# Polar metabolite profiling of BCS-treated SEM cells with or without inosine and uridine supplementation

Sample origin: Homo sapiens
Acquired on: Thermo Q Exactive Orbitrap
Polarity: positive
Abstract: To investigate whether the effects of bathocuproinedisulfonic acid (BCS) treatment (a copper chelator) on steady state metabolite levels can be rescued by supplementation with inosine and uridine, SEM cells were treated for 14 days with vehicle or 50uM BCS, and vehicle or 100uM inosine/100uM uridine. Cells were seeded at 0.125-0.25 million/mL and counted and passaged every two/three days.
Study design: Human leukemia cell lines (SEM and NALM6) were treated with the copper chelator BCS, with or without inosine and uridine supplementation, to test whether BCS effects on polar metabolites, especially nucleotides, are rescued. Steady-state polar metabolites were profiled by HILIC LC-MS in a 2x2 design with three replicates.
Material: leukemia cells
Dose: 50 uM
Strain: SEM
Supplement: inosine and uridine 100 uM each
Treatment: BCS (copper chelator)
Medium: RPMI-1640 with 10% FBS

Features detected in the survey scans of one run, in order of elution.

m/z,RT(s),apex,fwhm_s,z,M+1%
226.092,457,3.2e5,18,-,-
308.069,457,3.1e5,20,-,-
411.076,457,2.4e5,16,-,-
216.050,457,2.3e5,11,-,-
265.066,457,2.0e5,11,-,-
295.065,457,1.9e5,9,-,-
207.061,457,1.8e5,15,-,-
340.087,457,1.8e5,8,-,-
185.027,457,1.8e5,10,-,-
303.051,457,1.6e5,13,-,-
84.044,458,7.1e5,8,-,-
132.072,458,6.0e5,15,-,-
344.040,458,4.9e5,17,-,-
554.055,458,4.4e5,14,1,47
124.073,458,4.4e5,18,-,-
428.139,458,3.2e5,13,-,-
551.061,458,2.9e5,9,-,-
338.086,458,2.8e5,18,-,-
317.047,458,2.7e5,45,-,-
131.034,458,2.6e5,22,-,-
221.065,458,2.5e5,22,-,-
283.078,458,2.5e5,20,-,-
248.016,458,2.4e5,24,-,-
271.044,458,2.4e5,21,-,-
169.049,458,2.3e5,16,-,-
209.044,458,1.8e5,11,-,-
197.056,458,1.8e5,13,-,-
79.672,458,1.8e5,14,-,-
123.080,458,1.8e5,41,-,-
135.044,458,1.6e5,6,-,-
158.045,458,1.6e5,13,-,-
236.076,459,6.5e5,16,-,-
389.056,459,6.1e5,16,-,-
432.143,459,5.4e5,16,-,-
416.139,459,3.1e5,16,-,-
227.055,459,2.9e5,24,-,-
603.065,459,2.6e5,16,-,-
245.193,459,2.6e5,47,-,-
664.056,459,2.5e5,17,-,-
445.054,459,1.9e5,9,-,-
548.504,459,1.8e5,8,-,-
723.050,459,1.7e5,9,-,-
442.036,459,1.6e5,31,-,-
188.055,459,1.5e5,10,-,-
173.044,460,5.8e5,17,-,-
658.065,460,5.6e5,13,-,-
197.044,460,5.2e5,17,-,-
113.023,460,4.6e5,10,-,-
85.028,460,4.6e5,13,-,-
125.023,460,4.5e5,15,-,-
607.058,460,4.4e5,16,-,-
289.040,460,3.6e5,17,-,-
204.050,460,3.5e5,17,-,-
134.081,460,3.2e5,48,-,-
246.069,460,3.2e5,23,-,-
609.056,460,3.0e5,18,-,-
550.062,460,3.0e5,18,-,-
176.055,460,2.9e5,14,-,-
320.066,460,2.9e5,21,-,-
505.047,460,2.7e5,20,-,-
167.034,460,2.5e5,20,-,-
183.029,460,2.4e5,17,-,-
185.044,460,2.3e5,22,-,-
211.169,460,2.2e5,120,-,-
100.039,460,1.6e5,10,-,-
190.050,460,1.6e5,26,-,-
78.785,460,1.5e5,10,-,-
243.050,462,7.5e5,15,-,-
199.060,462,6.7e5,14,-,-
144.029,462,6.7e5,23,-,-
395.046,462,6.6e5,17,-,-
128.034,462,6.5e5,24,-,-
660.062,462,6.3e5,18,-,-
495.062,462,5.7e5,18,-,-
605.061,462,4.8e5,13,-,-
95.013,462,4.8e5,10,-,-
215.055,462,4.7e5,16,-,-
409.076,462,4.3e5,24,-,-
194.066,462,4.0e5,17,-,-
198.097,462,4.0e5,11,-,-
157.013,462,3.7e5,17,-,-
79.229,462,3.7e5,16,-,-
79.007,462,3.3e5,15,-,-
284.097,462,3.2e5,20,-,-
335.037,462,3.1e5,18,-,-
133.071,462,3.1e5,22,-,-
79.451,462,3.0e5,15,-,-
656.068,462,3.0e5,11,-,-
324.091,462,2.9e5,13,-,-
426.123,462,2.7e5,16,-,-
170.117,462,2.6e5,104,-,-
343.005,462,2.6e5,8,-,-
415.028,462,2.5e5,22,-,-
339.047,462,2.5e5,13,-,-
201.039,462,2.3e5,15,-,-
251.076,462,2.2e5,23,-,-
556.053,462,2.2e5,8,-,-
293.010,462,2.1e5,15,-,-
298.112,462,2.1e5,24,-,-
420.318,462,2.0e5,14,-,-
310.310,462,1.9e5,22,-,-
358.114,462,1.8e5,7,-,-
140.034,462,1.6e5,9,-,-
136.039,462,1.5e5,9,-,-
91.054,462,1.4e5,29,-,-
191.066,463,7.9e5,23,-,-
111.008,463,7.0e5,16,-,-
165.087,463,5.6e5,44,-,-
181.037,463,5.0e5,17,-,-
233.065,463,4.3e5,18,-,-
358.071,463,3.9e5,24,-,-
181.049,463,3.7e5,11,-,-
196.064,463,3.7e5,17,-,-
155.034,463,3.6e5,13,-,-
217.070,463,2.9e5,21,-,-
162.040,463,2.9e5,20,-,-
309.129,463,2.8e5,17,-,-
162.076,463,2.8e5,26,-,-
230.046,463,2.4e5,17,-,-
418.961,463,2.2e5,13,-,-
447.050,463,2.0e5,10,-,-
282.081,463,2.0e5,24,-,-
171.040,463,1.6e5,7,-,-
366.139,463,1.2e5,15,-,-
552.058,464,5.5e5,14,-,-
167.045,464,5.2e5,13,-,-
279.071,464,4.3e5,21,-,-
219.047,464,3.9e5,11,-,-
178.123,464,3.9e5,21,-,-
97.028,464,3.8e5,17,-,-
368.099,464,3.7e5,16,-,-
204.044,464,3.7e5,30,-,-
321.078,464,3.6e5,16,-,-
553.058,464,3.6e5,11,-,-
164.092,464,3.3e5,20,-,-
190.071,464,2.9e5,21,-,-
256.103,464,2.9e5,10,-,-
264.071,464,2.7e5,17,-,-
172.133,464,2.6e5,108,-,-
287.058,464,2.5e5,10,-,-
221.003,464,2.5e5,36,-,-
249.060,464,2.1e5,11,-,-
208.169,464,2.0e5,106,-,-
228.050,464,1.9e5,13,-,-
103.039,464,1.8e5,11,-,-
259.043,464,1.6e5,12,-,-
251.095,464,1.5e5,10,-,-
325.076,464,1.5e5,14,-,-
335.081,465,7.2e5,26,-,-
251.123,465,6.8e5,22,-,-
337.093,465,5.0e5,24,-,-
276.071,465,5.0e5,17,-,-
415.084,465,5.0e5,17,-,-
146.165,465,4.6e5,36,-,-
225.048,465,4.3e5,12,-,-
414.123,465,3.8e5,21,-,-
386.128,465,3.8e5,16,-,-
363.032,465,2.7e5,23,-,-
454.118,465,2.4e5,15,-,-
219.995,465,2.1e5,16,-,-
178.071,465,2.1e5,50,-,-
127.039,465,2.1e5,17,-,-
139.039,465,1.9e5,20,-,-
431.079,465,1.8e5,18,-,-
172.024,465,1.8e5,17,-,-
258.132,465,1.7e5,8,-,-
391.086,465,1.3e5,12,-,-
301.052,466,5.4e5,23,-,-
198.185,466,2.1e5,111,-,-
370.051,466,2.0e5,12,-,-
153.091,466,1.4e5,7,-,-
234.060,467,3.2e5,29,-,-
433.094,467,3.2e5,32,-,-
270.148,467,3.1e5,30,-,-
405.099,467,2.5e5,50,-,-
426.047,467,2.2e5,9,-,-
214.071,467,2.0e5,32,-,-
517.120,467,1.6e5,9,-,-
168.069,467,1.5e5,16,-,-
130.122,467,1.2e5,17,-,-
248.035,469,6.4e5,12,-,-
373.054,469,3.8e5,20,-,-
459.074,469,3.8e5,20,-,-
559.157,469,2.3e5,7,-,-
285.104,469,2.2e5,6,-,-
247.092,469,1.9e5,14,-,-
297.092,469,1.8e5,14,-,-
122.071,469,1.4e5,14,-,-
747.607,469,1.4e5,17,-,-
230.006,469,1.3e5,7,-,-
72.081,470,5.7e5,15,-,-
419.081,470,4.7e5,51,-,-
188.176,470,2.7e5,31,-,-
141.999,470,1.8e5,20,-,-
582.988,470,1.6e5,18,-,-
312.114,470,1.4e5,26,-,-
192.040,470,1.3e5,12,-,-
249.108,471,6.5e5,45,-,-
265.111,471,6.4e5,33,-,-
158.154,471,4.6e5,26,-,-
102.128,471,4.2e5,22,-,-
721.505,471,3.7e5,40,-,-
132.102,471,3.1e5,25,-,-
234.076,471,2.9e5,10,-,-
170.050,471,1.9e5,12,-,-
200.164,471,1.5e5,16,-,-
73.789,471,1.5e5,8,-,-
144.065,471,8.5e4,10,-,-
154.100,472,3.7e5,18,-,-
457.303,472,3.6e5,23,-,-
173.201,472,2.4e5,53,-,-
288.069,472,1.6e5,10,-,-
438.378,472,1.5e5,36,-,-
130.045,473,7.2e5,6,-,-
412.389,473,1.8e5,12,-,-
462.091,473,1.2e5,12,-,-
71.938,473,1.0e5,10,-,-
395.995,473,8.0e4,12,-,-
146.092,474,6.3e5,18,-,-
463.088,474,3.8e5,16,-,-
339.107,474,2.4e5,8,-,-
114.091,474,1.9e5,26,-,-
475.048,474,1.4e5,13,-,-
230.175,474,9.6e4,15,-,-
130.010,475,6.1e5,5,-,-
147.028,475,4.7e5,5,-,-
228.111,475,3.6e5,14,-,-
686.096,475,3.1e5,18,-,-
302.994,475,8.6e4,12,-,-
149.060,475,7.9e4,7,-,-
106.086,477,3.1e5,43,-,-
159.113,477,1.8e5,21,-,-
377.166,477,1.8e5,32,-,-
428.035,477,1.2e5,6,-,-
506.257,477,1.2e5,13,-,-
71.939,477,1.1e5,8,-,-
461.358,478,7.4e5,15,1,27
73.790,478,2.4e5,12,-,-
542.068,478,2.2e5,13,-,-
123.040,478,1.8e5,14,-,-
396.394,478,1.3e5,5,-,-
203.102,478,1.2e5,9,-,-
123.055,479,7.1e5,28,-,-
444.379,479,5.3e5,15,1,35
251.185,479,1.9e5,34,-,-
229.118,479,1.6e5,21,-,-
316.126,479,1.4e5,7,-,-
400.305,479,1.2e5,8,-,-
410.373,479,1.2e5,12,-,-
283.174,479,1.2e5,8,-,-
152.033,479,1.1e5,8,-,-
416.000,479,1.1e5,7,-,-
128.107,479,9.5e4,14,-,-
279.090,479,9.3e4,8,-,-
123.091,480,1.5e5,22,-,-
130.059,481,4.7e5,17,-,-
298.039,481,3.7e5,10,-,-
147.088,481,3.6e5,8,-,-
130.041,481,3.6e5,13,-,-
130.038,481,3.3e5,7,-,-
185.092,481,2.8e5,7,-,-
309.226,481,2.5e5,26,-,-
263.002,481,2.3e5,15,-,-
130.033,481,2.2e5,26,-,-
152.047,481,1.6e5,13,-,-
394.351,481,1.5e5,20,-,-
151.048,481,1.5e5,9,-,-
256.175,481,1.2e5,13,-,-
384.295,481,1.1e5,13,-,-
169.985,482,2.6e5,5,-,-
75.031,482,1.7e5,14,-,-
626.977,482,1.4e5,17,-,-
427.099,482,1.4e5,16,-,-
225.039,482,1.4e5,17,-,-
112.087,482,1.4e5,17,-,-
172.141,482,1.3e5,17,-,-
95.060,482,1.2e5,18,-,-
314.146,482,1.1e5,13,-,-
130.058,483,3.8e5,8,-,-
85.052,483,3.5e5,9,-,-
147.086,483,3.1e5,18,-,-
150.128,483,2.7e5,26,-,-
158.096,483,2.0e5,11,-,-
300.201,483,1.6e5,17,-,-
708.487,483,1.4e5,24,-,-
170.096,483,1.4e5,18,-,-
242.063,483,1.3e5,9,-,-
119.085,485,2.5e5,45,-,-
269.026,485,2.1e5,10,-,-
124.039,485,1.5e5,13,-,-
295.211,485,1.4e5,18,-,-
507.126,486,4.1e5,10,1,30
470.076,486,2.5e5,7,-,-
848.130,486,1.8e5,10,-,-
460.077,486,1.5e5,9,-,-
562.103,486,1.4e5,21,-,-
521.993,486,1.3e5,11,-,-
353.324,486,1.2e5,14,-,-
523.048,487,7.0e5,11,-,-
92.016,487,4.5e5,10,-,-
232.081,487,4.3e5,11,-,-
305.049,487,2.2e5,18,-,-
200.068,487,1.8e5,9,-,-
127.019,487,1.8e5,18,-,-
377.028,487,1.7e5,17,-,-
101.073,487,1.7e5,7,-,-
420.084,487,1.2e5,9,-,-
286.112,487,1.1e5,8,-,-
398.032,488,7.0e5,15,-,-
220.081,488,6.8e5,16,-,-
319.063,488,6.2e5,22,-,-
278.086,488,6.0e5,56,-,-
501.066,488,5.6e5,10,1,22
365.071,488,5.1e5,11,-,-
360.149,488,4.4e5,21,-,-
127.021,488,3.7e5,10,-,-
335.091,488,3.5e5,21,-,-
376.051,488,2.7e5,9,-,-
357.081,488,1.3e5,21,-,-
290.268,488,1.2e5,23,-,-
147.068,489,7.6e5,20,-,-
108.011,489,5.0e5,13,-,-
473.119,489,5.0e5,10,-,-
273.018,489,4.1e5,15,-,-
416.059,489,3.7e5,22,-,-
626.079,489,3.6e5,8,-,-
361.182,489,3.4e5,24,-,-
204.044,489,3.2e5,23,-,-
143.048,489,3.2e5,14,-,-
485.074,489,2.6e5,22,-,-
274.091,489,2.4e5,17,-,-
112.023,489,2.4e5,13,-,-
415.063,489,2.3e5,16,-,-
323.144,489,1.8e5,10,-,-
450.104,489,1.7e5,17,-,-
482.404,489,1.5e5,22,-,-
526.431,489,1.4e5,24,-,-
236.076,489,1.1e5,6,-,-
339.070,489,8.1e4,6,-,-
147.123,490,6.5e5,11,-,-
387.035,490,2.8e5,9,-,-
337.073,490,2.6e5,18,-,-
259.092,490,2.1e5,9,-,-
387.052,490,2.0e5,11,-,-
736.099,490,1.9e5,18,-,-
310.039,490,1.7e5,20,-,-
409.088,490,1.7e5,18,-,-
292.102,490,1.5e5,14,-,-
525.043,490,1.4e5,8,-,-
190.118,490,1.4e5,23,-,-
270.053,490,1.1e5,13,-,-
211.064,490,9.4e4,13,-,-
365.105,492,8.0e5,21,1,16
666.129,492,6.0e5,23,1,31
301.113,492,2.4e5,11,-,-
164.055,492,1.9e5,22,-,-
861.112,492,1.5e5,10,-,-
103.955,492,1.4e5,11,-,-
351.055,493,3.5e5,21,-,-
363.062,493,3.3e5,20,-,-
611.085,493,2.4e5,20,-,-
395.081,493,2.1e5,18,-,-
395.026,493,1.8e5,15,-,-
444.134,493,1.4e5,10,-,-
362.020,493,1.3e5,14,-,-
297.081,493,1.3e5,23,-,-
101.016,493,1.1e5,15,-,-
337.093,494,4.8e5,21,-,-
218.066,494,3.0e5,15,-,-
130.022,494,2.9e5,13,-,-
235.634,494,2.5e5,17,-,-
217.082,494,2.4e5,18,-,-
418.960,494,2.3e5,20,-,-
389.011,494,1.6e5,15,-,-
144.065,494,1.2e5,7,-,-
554.115,494,9.3e4,10,-,-
245.194,494,7.6e4,7,-,-
193.053,495,4.2e5,21,-,-
289.053,495,3.2e5,21,-,-
97.028,495,2.8e5,26,-,-
248.076,495,2.4e5,20,-,-
329.061,495,2.2e5,14,-,-
249.060,495,1.5e5,9,-,-
275.074,495,1.5e5,15,-,-
568.059,495,1.4e5,14,-,-
258.060,495,1.2e5,8,-,-
147.091,495,1.2e5,8,-,-
293.084,496,5.4e5,15,-,-
215.066,496,5.0e5,25,-,-
111.008,496,4.6e5,16,-,-
176.055,496,1.8e5,10,-,-
442.036,496,1.0e5,8,-,-
486.071,497,7.3e5,22,-,-
113.023,497,7.2e5,18,-,-
399.032,497,3.6e5,20,-,-
540.044,497,3.6e5,16,-,-
398.016,497,3.5e5,21,-,-
197.056,497,2.0e5,16,-,-
264.071,497,1.9e5,23,-,-
286.113,497,1.5e5,8,-,-
